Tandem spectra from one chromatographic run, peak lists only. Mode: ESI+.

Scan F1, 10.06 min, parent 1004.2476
1004.2491 = 100
355.0693 = 69
357.0662 = 49
356.0687 = 44
359.0282 = 37
299.0627 = 36
371.1008 = 31
373.0906 = 26
301.0590 = 26
429.0866 = 25
361.0231 = 24
239.0955 = 21
431.0842 = 19
360.0293 = 19
447.1161 = 18
430.0909 = 18
300.0610 = 17
372.1016 = 17
358.0666 = 15
223.0617 = 15
285.0070 = 14
445.1184 = 11
225.0429 = 11
287.0027 = 11
374.0930 = 11
375.0809 = 10
297.0804 = 10
446.1196 = 9
362.0268 = 9
432.0854 = 8
224.0632 = 7
303.0155 = 7
167.0546 = 6
286.0160 = 6
169.0507 = 5
417.0354 = 5

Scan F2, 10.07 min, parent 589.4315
587.5469 = 100
589.4276 = 85
587.4298 = 7
237.1036 = 6
176.0656 = 5
346.0822 = 5
310.3045 = 4
548.2636 = 4
167.0885 = 4
286.1750 = 4
184.1359 = 4
215.1067 = 3
219.0156 = 3
251.1455 = 3
296.1230 = 3
273.1669 = 3
274.1378 = 3
313.0780 = 3
499.1748 = 3

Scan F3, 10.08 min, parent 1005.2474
1003.2462 = 100
1005.2435 = 91
357.0699 = 31
355.0696 = 28
361.0246 = 22
356.0756 = 19
358.0677 = 18
359.0287 = 18
360.0309 = 17
372.1038 = 16
373.0984 = 15
371.1017 = 13
299.0636 = 13
223.0636 = 12
300.0628 = 11
431.0885 = 11
430.0837 = 11
375.0806 = 9
429.0884 = 9
301.0613 = 9
374.0957 = 8
167.0542 = 7
446.1295 = 7
359.0603 = 7
302.0646 = 6
297.0802 = 6
303.0200 = 6
433.0835 = 6
447.1217 = 5
240.1063 = 5
226.0345 = 5
432.0788 = 5
225.0440 = 4
284.9914 = 3
305.0164 = 3
285.0196 = 3

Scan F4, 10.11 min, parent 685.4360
685.4351 = 100
682.3229 = 2
496.2721 = 2
229.1564 = 2
326.1370 = 1
223.0658 = 1
552.3322 = 1
147.0775 = 1
683.3743 = 1
171.0840 = 1
325.2676 = 1
609.4062 = 1
143.0829 = 1
226.1092 = 1
237.0069 = 1
332.1503 = 1
501.2313 = 1
163.0161 = 1
177.0195 = 1
149.0891 = 1
337.1294 = 1
313.1483 = 1
665.4723 = 1
203.0395 = 1
160.0818 = 1
408.1771 = 1
409.2510 = 1
683.3394 = 1

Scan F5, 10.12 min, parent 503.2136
229.0965 = 100
501.3761 = 74
184.0760 = 64
183.0891 = 21
188.0716 = 15
230.0996 = 13
130.0617 = 11
257.0945 = 7
199.1054 = 6
231.1068 = 5
185.0814 = 5
185.1051 = 4
166.0915 = 4
283.1379 = 4
485.2994 = 4
211.0827 = 3
328.1685 = 3
146.0611 = 3
293.1273 = 3
144.0838 = 3
189.0720 = 3
237.0568 = 3
212.0459 = 3
300.1074 = 3
457.2343 = 3
159.0878 = 2
285.0276 = 2
221.0903 = 2
223.0127 = 2
147.0890 = 2
209.1148 = 2
436.2031 = 2
98.0466 = 2
139.1226 = 2
328.2978 = 2

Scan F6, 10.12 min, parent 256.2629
256.2636 = 100
212.1275 = 11
229.0628 = 10
210.1111 = 9
212.2379 = 5
173.0813 = 4
144.1340 = 4
102.0903 = 4
193.1324 = 4
213.1329 = 3
108.0693 = 3
214.1067 = 3
182.1151 = 3
95.0822 = 3
160.0668 = 3
109.0670 = 3
175.1115 = 3
150.0343 = 2
116.1514 = 2
193.0744 = 2

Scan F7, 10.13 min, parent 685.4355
685.4367 = 100
553.3396 = 2
440.2177 = 1
270.1308 = 1
201.1406 = 1
552.3215 = 1
149.0121 = 1
510.1882 = 1
103.0396 = 1
229.1615 = 1
174.1309 = 1
328.1571 = 1
608.3975 = 1
157.1021 = 1
282.2922 = 1
336.1708 = 1
250.1754 = 1
355.0838 = 1
450.1493 = 1
289.0371 = 1
631.2258 = 1
217.1114 = 1
302.1079 = 1
496.2963 = 1
497.2032 = 1
589.0938 = 1
683.2635 = 1
170.0266 = 1
221.0830 = 1
133.0774 = 1
383.2219 = 1
497.2626 = 1
119.0898 = 1
147.0751 = 1
454.1497 = 1

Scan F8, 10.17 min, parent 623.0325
623.0328 = 100
540.0037 = 83
477.9891 = 34
558.0164 = 27
393.9738 = 20
413.9773 = 16
475.9921 = 13
455.9838 = 13
541.0115 = 10
351.9612 = 10
415.9719 = 8
331.9535 = 7
457.9818 = 6
289.9390 = 6
311.9482 = 6
373.9597 = 5
478.9931 = 5
371.9654 = 5
559.0243 = 5
290.9276 = 4
395.9637 = 4
333.9423 = 4
411.9808 = 4
287.9429 = 4
309.9460 = 4
416.9626 = 4

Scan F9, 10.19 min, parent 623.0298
623.0325 = 100
540.0060 = 93
477.9868 = 45
558.0162 = 27
455.9873 = 23
393.9704 = 22
475.9981 = 19
415.9710 = 15
351.9595 = 14
541.0120 = 13
331.9508 = 12
413.9740 = 12
289.9389 = 10
478.9828 = 8
333.9482 = 7
291.9359 = 6
395.9630 = 6
373.9637 = 5
125.9904 = 5
329.9566 = 5
288.9317 = 4
353.9493 = 4
476.9997 = 4
457.9807 = 4
416.9573 = 4
542.0093 = 3
168.0009 = 3
274.9328 = 3
246.9182 = 3
247.9278 = 3

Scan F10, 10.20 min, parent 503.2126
229.0945 = 100
184.0758 = 66
183.0901 = 49
501.3690 = 24
230.1010 = 22
257.0847 = 11
185.0754 = 10
159.0910 = 9
130.0599 = 8
188.0668 = 8
240.0654 = 7
293.1254 = 7
239.1275 = 6
283.1443 = 6
199.1105 = 6
231.1139 = 6
501.3098 = 5
185.1051 = 5
500.3542 = 5
461.2809 = 5
229.0233 = 5
243.1099 = 5
312.1953 = 5
199.0928 = 5
176.0619 = 4
201.1087 = 4
212.0851 = 4
328.1462 = 4
485.3004 = 4
226.0034 = 4
335.0551 = 4
341.1419 = 4
166.0836 = 4
189.0786 = 4
209.0189 = 4
140.9697 = 3

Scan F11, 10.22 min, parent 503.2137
229.0973 = 100
184.0737 = 48
183.0920 = 25
230.1000 = 12
501.3758 = 10
185.0766 = 8
146.0600 = 5
319.1344 = 5
501.3239 = 5
485.3092 = 4
199.1061 = 4
188.0707 = 4
265.1285 = 4
170.0612 = 3
257.0892 = 3
436.1595 = 3
147.0803 = 3
329.1952 = 3
130.0629 = 3
161.0226 = 3
265.1563 = 3
462.2738 = 3
386.1613 = 3
211.0826 = 3
165.0866 = 2
461.2674 = 2
306.2636 = 2
118.0608 = 2
311.1397 = 2
345.1007 = 2
175.0809 = 2
238.1531 = 2
223.0660 = 2
225.0849 = 2
312.1369 = 2
317.1464 = 2

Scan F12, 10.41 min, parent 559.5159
559.5167 = 100
517.2762 = 2
223.1213 = 2
145.0668 = 1
301.0682 = 1
229.1529 = 1
176.0606 = 1
513.2192 = 1
190.0501 = 1
225.1082 = 1
314.2041 = 1
333.1672 = 1
203.0510 = 1
206.1072 = 1
412.1921 = 1

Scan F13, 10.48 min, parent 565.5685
310.3119 = 100
282.2776 = 90
309.3232 = 36
311.3135 = 30
283.2794 = 27
327.3385 = 18
299.3009 = 15
284.2849 = 11
562.5266 = 10
183.0982 = 10
281.2863 = 9
300.3038 = 7
230.1478 = 7
137.0558 = 7
563.3693 = 6
308.2939 = 6
409.1163 = 6
380.1663 = 6
563.2845 = 6
563.5290 = 6
551.2367 = 5
276.0293 = 5
521.1959 = 5
429.2773 = 5
170.0619 = 5
261.1183 = 5
279.0785 = 5
242.1095 = 5
308.1194 = 5
249.1676 = 5
294.1768 = 5
302.3131 = 5
131.0839 = 5
293.1470 = 5
301.3059 = 5

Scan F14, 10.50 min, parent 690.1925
361.0248 = 100
239.0935 = 60
360.0285 = 56
362.0258 = 53
359.0294 = 49
167.0542 = 44
225.0405 = 39
357.0655 = 38
240.0941 = 38
227.0385 = 35
432.0874 = 33
431.0860 = 31
363.0231 = 30
241.0922 = 29
358.0685 = 26
301.0605 = 24
430.0861 = 22
356.0712 = 21
226.0430 = 20
169.0528 = 20
300.0626 = 20
285.0104 = 19
433.0878 = 19
168.0573 = 16
355.0670 = 16
343.0108 = 14
299.0587 = 13
420.9947 = 13
287.0047 = 12
286.0091 = 12
223.0613 = 11
429.0872 = 10
149.0446 = 9
242.0931 = 9
229.0372 = 8
243.0922 = 8

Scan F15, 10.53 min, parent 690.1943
361.0258 = 100
360.0253 = 56
362.0266 = 50
359.0279 = 46
357.0678 = 46
239.0947 = 45
241.0906 = 43
167.0550 = 39
431.0873 = 32
432.0870 = 31
363.0266 = 28
225.0409 = 28
240.0953 = 28
227.0403 = 26
356.0713 = 25
169.0510 = 23
358.0652 = 21
355.0716 = 19
285.0090 = 19
433.0849 = 17
430.0915 = 16
226.0446 = 15
301.0590 = 15
359.0587 = 14
287.0024 = 13
286.0078 = 13
300.0621 = 12
221.0849 = 11
420.9989 = 11
305.0137 = 9
299.0602 = 9
168.0547 = 9
242.0921 = 8
341.0157 = 8
429.0816 = 8
343.0183 = 8

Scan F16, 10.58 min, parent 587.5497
587.5492 = 100
125.0944 = 5
133.0861 = 4
170.0849 = 3
304.0562 = 3
585.1461 = 3
206.1025 = 3
283.1705 = 3
101.0742 = 3
155.0837 = 3
171.0145 = 3
245.1133 = 3
330.1119 = 3
300.1479 = 3
180.9993 = 3
321.1219 = 3
136.1168 = 3
167.0839 = 3
247.1045 = 3
253.0736 = 3
465.1838 = 3
350.1436 = 3
482.2185 = 3
558.0262 = 3
242.0330 = 3
278.1523 = 3
323.1172 = 3

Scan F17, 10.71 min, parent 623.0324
623.0317 = 100
540.0070 = 80
477.9857 = 33
558.0202 = 22
475.9928 = 16
541.0109 = 15
393.9740 = 13
331.9520 = 11
289.9442 = 10
455.9880 = 9
415.9758 = 9
351.9573 = 8
333.9388 = 7
413.9707 = 6
354.9419 = 5
309.9519 = 5
478.9900 = 5
287.9494 = 5
247.9354 = 5
353.9574 = 5
332.9501 = 4
496.0067 = 4
308.9377 = 4
395.9653 = 4
411.9698 = 4
414.9557 = 4
458.9952 = 4
476.9860 = 4
139.0714 = 4
371.9508 = 4
434.9598 = 4
519.9728 = 4
290.9258 = 4
311.9501 = 4
621.3125 = 4
274.9304 = 4

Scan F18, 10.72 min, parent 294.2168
249.1599 = 100
294.2151 = 41
221.1633 = 34
125.0665 = 23
247.1407 = 23
250.1610 = 21
134.0907 = 15
184.0029 = 15
248.1485 = 15
165.0636 = 14
162.0927 = 12
165.0954 = 11
137.0690 = 11
292.2014 = 10
247.1078 = 10
193.1317 = 9
201.1010 = 8
192.1234 = 8
130.0654 = 8
237.1195 = 8
152.1078 = 7
191.1104 = 7
210.0730 = 7
135.0663 = 7
158.0558 = 7
131.0070 = 7
127.0738 = 6
137.1139 = 6
254.2891 = 6
260.0746 = 6
164.9929 = 6
180.1048 = 6
278.0737 = 6
251.0030 = 6
169.0349 = 5

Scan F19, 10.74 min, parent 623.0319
623.0336 = 100
540.0031 = 79
477.9889 = 39
475.9918 = 33
558.0115 = 30
393.9727 = 26
455.9854 = 22
331.9588 = 19
413.9720 = 18
416.9539 = 11
541.0078 = 10
291.9377 = 9
354.9421 = 8
373.9615 = 8
270.9833 = 8
415.9942 = 7
351.9607 = 7
245.9367 = 6
274.9303 = 6
415.9700 = 6
287.9355 = 6
478.9843 = 6
391.9680 = 6
353.9550 = 5
250.9145 = 5
289.9410 = 5
621.4101 = 5
388.1545 = 5
229.1552 = 5
395.9624 = 5
493.9958 = 5
125.9934 = 5
336.9532 = 4
348.1519 = 4
360.1107 = 4
292.9155 = 4

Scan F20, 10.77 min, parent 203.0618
203.0633 = 100
188.0406 = 22
159.0887 = 10
160.0849 = 9
163.0253 = 6
156.1762 = 5
133.0917 = 5

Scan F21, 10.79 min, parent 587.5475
587.5464 = 100
246.1088 = 6
530.2670 = 4
184.0766 = 4
211.0952 = 4
120.0046 = 4
570.0206 = 3
130.0665 = 3
375.0987 = 3
181.1202 = 3
541.2725 = 3
342.2302 = 3
186.0901 = 3
197.1292 = 3
337.0648 = 3
408.9806 = 3

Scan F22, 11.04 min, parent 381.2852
381.2834 = 100
336.2282 = 81
291.1697 = 74
234.1121 = 43
263.1378 = 22
279.1712 = 20
112.0743 = 17
180.1030 = 17
225.1594 = 14
235.1401 = 13
126.0864 = 13
292.1752 = 13
235.1203 = 11
182.1195 = 10
293.1824 = 9
322.2061 = 9
176.0612 = 9
206.1171 = 9
150.0908 = 8
280.1728 = 7
178.1207 = 7
179.0784 = 7
263.1758 = 6
124.0743 = 6
186.0825 = 6
178.0822 = 6
337.2201 = 6
183.1156 = 5
236.1218 = 5
379.1742 = 5
231.0577 = 5
379.2760 = 5
95.0719 = 5
241.1725 = 5
166.0728 = 5
167.0940 = 5

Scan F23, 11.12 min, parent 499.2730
499.2747 = 100
410.1915 = 7
176.0607 = 7
385.1763 = 7
173.0842 = 6
231.0686 = 6
312.1762 = 6
340.0931 = 6
323.1038 = 5
205.0951 = 5
109.0987 = 5
214.9926 = 5
345.2017 = 5
300.0580 = 5
350.0973 = 5
123.0430 = 5
251.0970 = 5
300.1422 = 5
483.1924 = 5
441.3114 = 5
146.0559 = 5
206.9681 = 5
290.9470 = 4
352.1192 = 4
497.2675 = 4

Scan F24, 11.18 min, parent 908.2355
355.0669 = 100
299.0600 = 74
371.0985 = 48
223.0621 = 45
356.0738 = 36
359.0262 = 31
429.0850 = 29
373.0822 = 23
445.1177 = 18
225.0408 = 17
300.0582 = 16
431.0814 = 13
301.0651 = 13
297.0749 = 12
281.0530 = 12
372.0986 = 12
360.0378 = 11
357.0743 = 10
374.0820 = 9
285.0004 = 9
286.0103 = 8
204.0745 = 7
430.0870 = 7
298.0854 = 6
304.0203 = 6
412.0251 = 6
167.0500 = 6
299.0231 = 6
436.1520 = 5
115.0701 = 5
356.0241 = 5
575.1472 = 5
485.1093 = 5
423.3511 = 4

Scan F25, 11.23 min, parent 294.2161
249.1585 = 100
294.2166 = 27
125.0683 = 27
193.1303 = 25
247.1416 = 24
250.1596 = 19
137.0667 = 18
237.1241 = 17
221.1700 = 16
158.9618 = 11
191.1159 = 10
248.1445 = 10
162.0869 = 10
219.1488 = 10
292.2096 = 9
136.1056 = 9
134.0968 = 9
165.0607 = 8
126.0744 = 7
201.1015 = 7
97.0989 = 5
138.0599 = 5
158.0632 = 5
144.1076 = 5
198.1077 = 5
256.2417 = 5

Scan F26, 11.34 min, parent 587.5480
587.5426 = 100
176.0646 = 9
131.0071 = 8
161.0966 = 6
424.0934 = 6
316.1364 = 6
261.1243 = 6
289.0851 = 6
206.0456 = 6
328.0197 = 5
475.1815 = 5
432.1961 = 5
293.1205 = 5
467.2850 = 5

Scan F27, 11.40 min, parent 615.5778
615.5839 = 100
501.2409 = 7
480.0910 = 7
355.0901 = 6
553.2325 = 6
473.1227 = 6
133.9692 = 6
176.0751 = 6
559.5194 = 5
437.1432 = 5
613.5423 = 5
421.2071 = 5
131.0499 = 5
229.0569 = 5
151.0430 = 5

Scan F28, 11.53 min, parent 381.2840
291.1688 = 100
336.2287 = 88
381.2850 = 70
234.1082 = 53
279.1668 = 31
126.0889 = 29
225.1604 = 25
180.0999 = 22
265.1537 = 19
112.0748 = 15
236.1271 = 15
182.1174 = 14
337.2317 = 13
178.0865 = 12
237.1201 = 11
226.1619 = 10
201.0909 = 10
322.2133 = 10
176.0635 = 9
122.0651 = 9
292.1755 = 9
263.1262 = 8
224.0908 = 7
293.1800 = 7
308.1878 = 7
101.0664 = 6
336.1743 = 6
282.2112 = 6
157.1293 = 6
178.1161 = 6
379.2130 = 6
307.0665 = 5
150.0499 = 5
177.0444 = 5
295.1942 = 5
103.1174 = 5

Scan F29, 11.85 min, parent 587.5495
587.5471 = 100
443.1518 = 7
350.1755 = 6
318.9961 = 6
159.0965 = 6
271.2395 = 6
468.1683 = 6
545.1740 = 6
521.0296 = 6
452.0387 = 5
428.1064 = 5
237.1161 = 5
98.0530 = 5

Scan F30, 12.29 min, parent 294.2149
249.1576 = 100
294.2143 = 38
125.0676 = 20
237.1207 = 17
137.0697 = 14
248.1465 = 11
222.1664 = 11
221.1609 = 10
193.1362 = 9
247.1405 = 9
250.1353 = 8
95.0812 = 8
194.1501 = 8
124.0758 = 7
165.1066 = 6
184.0350 = 6
292.1992 = 6
136.1117 = 5
147.0773 = 5
215.9975 = 5
126.0719 = 5
189.9929 = 5
264.0543 = 5
130.0623 = 5

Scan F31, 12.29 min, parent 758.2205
299.0595 = 100
359.0273 = 62
239.0928 = 56
167.0543 = 33
415.0344 = 30
355.0647 = 26
300.0612 = 25
225.0408 = 20
429.0846 = 17
301.0609 = 15
356.0673 = 15
344.9758 = 14
360.0274 = 13
149.0435 = 12
281.0516 = 11
361.0280 = 11
503.1041 = 11
285.0054 = 11
345.9737 = 9
240.0950 = 8
417.0286 = 7
416.0410 = 7
430.0872 = 7
341.0251 = 7
169.0520 = 6
505.0965 = 6
433.0442 = 6
226.0408 = 5
283.0486 = 5
373.0775 = 5
221.0831 = 5
227.0201 = 5
168.0539 = 4
241.0985 = 4
357.0630 = 4
362.0285 = 4

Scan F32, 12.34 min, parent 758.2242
299.0605 = 100
359.0284 = 63
167.0539 = 42
239.0931 = 42
225.0425 = 26
300.0606 = 25
355.0697 = 24
415.0355 = 21
360.0276 = 20
429.0885 = 20
301.0564 = 15
281.0497 = 13
344.9762 = 12
503.1078 = 10
361.0273 = 10
240.0959 = 9
285.0088 = 9
416.0345 = 9
149.0436 = 8
430.0867 = 8
356.0662 = 8
282.0494 = 6
241.0909 = 6
221.0831 = 6
341.0172 = 5
168.0529 = 5
417.0354 = 5
505.1016 = 5
431.0843 = 5
357.0651 = 4
226.0430 = 4
504.1065 = 4
342.9972 = 4
345.9784 = 4
169.0523 = 3
373.0772 = 3

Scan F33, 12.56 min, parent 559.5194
559.5176 = 100
424.1496 = 13
425.1444 = 9
132.9852 = 9
134.0182 = 9
287.1265 = 7
351.0411 = 7
184.9776 = 7
457.1510 = 6
187.1396 = 6
261.0606 = 6
517.2367 = 6
204.0607 = 6
389.0443 = 6
345.0981 = 5
291.1183 = 5

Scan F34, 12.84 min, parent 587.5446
587.5454 = 100
176.0655 = 13
254.0013 = 5
585.2877 = 5
333.1295 = 5
379.1403 = 5
176.0929 = 5
213.0036 = 4
459.0987 = 4
372.0449 = 4
252.9703 = 4
375.2120 = 4
358.1481 = 4
448.2066 = 4
145.9243 = 4
417.2993 = 4
215.0297 = 4
384.0727 = 4
544.2117 = 4

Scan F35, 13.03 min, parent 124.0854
124.0852 = 100
107.0598 = 12
106.0628 = 6
122.0918 = 5
108.0624 = 3

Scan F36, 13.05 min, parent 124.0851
124.0855 = 100
107.0582 = 21
122.0813 = 5

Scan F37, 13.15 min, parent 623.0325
623.0311 = 100
540.0070 = 82
477.9870 = 36
558.0177 = 24
393.9713 = 19
475.9929 = 17
455.9887 = 14
331.9500 = 9
413.9763 = 9
541.0023 = 8
415.9731 = 7
351.9595 = 6
289.9433 = 6
373.9646 = 5
478.9898 = 4
395.9614 = 4
269.9351 = 4
287.9486 = 4
333.9471 = 4
349.9638 = 4
245.9356 = 3
291.9374 = 3
336.9571 = 3
496.0076 = 3
290.9270 = 3
457.9893 = 3

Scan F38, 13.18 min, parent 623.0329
623.0324 = 100
540.0047 = 93
477.9893 = 36
558.0163 = 32
475.9936 = 28
393.9684 = 24
455.9892 = 22
331.9547 = 17
415.9723 = 16
413.9790 = 14
541.0076 = 13
457.9844 = 9
289.9380 = 9
351.9604 = 8
395.9639 = 6
329.9586 = 5
125.9893 = 5
291.9388 = 5
333.9517 = 4
274.9307 = 4
287.9481 = 4
204.9709 = 4
416.9617 = 4
269.9372 = 4
245.9376 = 4
349.9691 = 3

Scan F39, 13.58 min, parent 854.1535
644.0107 = 100
645.0382 = 16
645.0170 = 15
230.1108 = 14
274.0959 = 9
187.1087 = 6
702.2812 = 6
217.1168 = 6
186.1214 = 6
352.0660 = 6
229.1519 = 6
203.1152 = 6
360.1936 = 5
459.2526 = 5
212.0572 = 5
238.1191 = 5
329.1829 = 5
366.1390 = 5
353.1413 = 5
687.8918 = 5
375.9538 = 5
242.1413 = 5
623.1951 = 5
708.8641 = 5
684.1340 = 4
709.8113 = 4
754.7836 = 4
201.1045 = 4
530.1257 = 4
184.0817 = 4
423.2635 = 4
164.9327 = 4
586.2159 = 4

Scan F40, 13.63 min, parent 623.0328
623.0316 = 100
540.0052 = 96
477.9890 = 36
558.0168 = 32
393.9696 = 23
475.9922 = 22
455.9868 = 19
415.9743 = 15
541.0073 = 13
413.9781 = 13
351.9604 = 11
331.9531 = 10
457.9869 = 8
353.9566 = 6
395.9651 = 5
329.9589 = 5
478.9853 = 5
559.0188 = 5
289.9420 = 4
291.9364 = 4
333.9465 = 4
373.9654 = 4

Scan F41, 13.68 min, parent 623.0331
623.0328 = 100
540.0069 = 95
558.0165 = 39
477.9891 = 38
475.9917 = 23
393.9695 = 22
455.9862 = 21
413.9753 = 15
415.9710 = 12
541.0096 = 12
331.9527 = 12
351.9583 = 9
289.9408 = 8
457.9836 = 6
559.0228 = 6
333.9482 = 6
353.9522 = 5
290.9276 = 5
311.9468 = 5
478.9883 = 4
373.9607 = 4
395.9679 = 4
287.9458 = 4
269.9371 = 4
416.9631 = 4
329.9528 = 4
291.9359 = 4
204.9732 = 3
309.9509 = 3

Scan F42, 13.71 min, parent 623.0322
623.0323 = 100
540.0060 = 95
477.9879 = 43
558.0168 = 26
393.9717 = 23
455.9864 = 19
475.9924 = 19
541.0033 = 15
413.9770 = 15
415.9726 = 14
331.9532 = 12
351.9589 = 9
457.9795 = 7
289.9438 = 6
391.9739 = 5
353.9544 = 5
291.9403 = 4
373.9612 = 4
269.9365 = 4
290.9258 = 4
395.9646 = 4
329.9608 = 4
495.9961 = 4

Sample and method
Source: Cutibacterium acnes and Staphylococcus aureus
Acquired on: maXis
Preparation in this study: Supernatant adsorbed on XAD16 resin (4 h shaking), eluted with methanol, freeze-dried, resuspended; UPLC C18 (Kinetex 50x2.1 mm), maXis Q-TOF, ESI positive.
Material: culture supernatant XAD16 extract
Method: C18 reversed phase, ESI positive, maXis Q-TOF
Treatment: coculture
Strain: KPA171202 and JE2
Medium: BHI liquid medium
Setting: anaerobic culture
Project: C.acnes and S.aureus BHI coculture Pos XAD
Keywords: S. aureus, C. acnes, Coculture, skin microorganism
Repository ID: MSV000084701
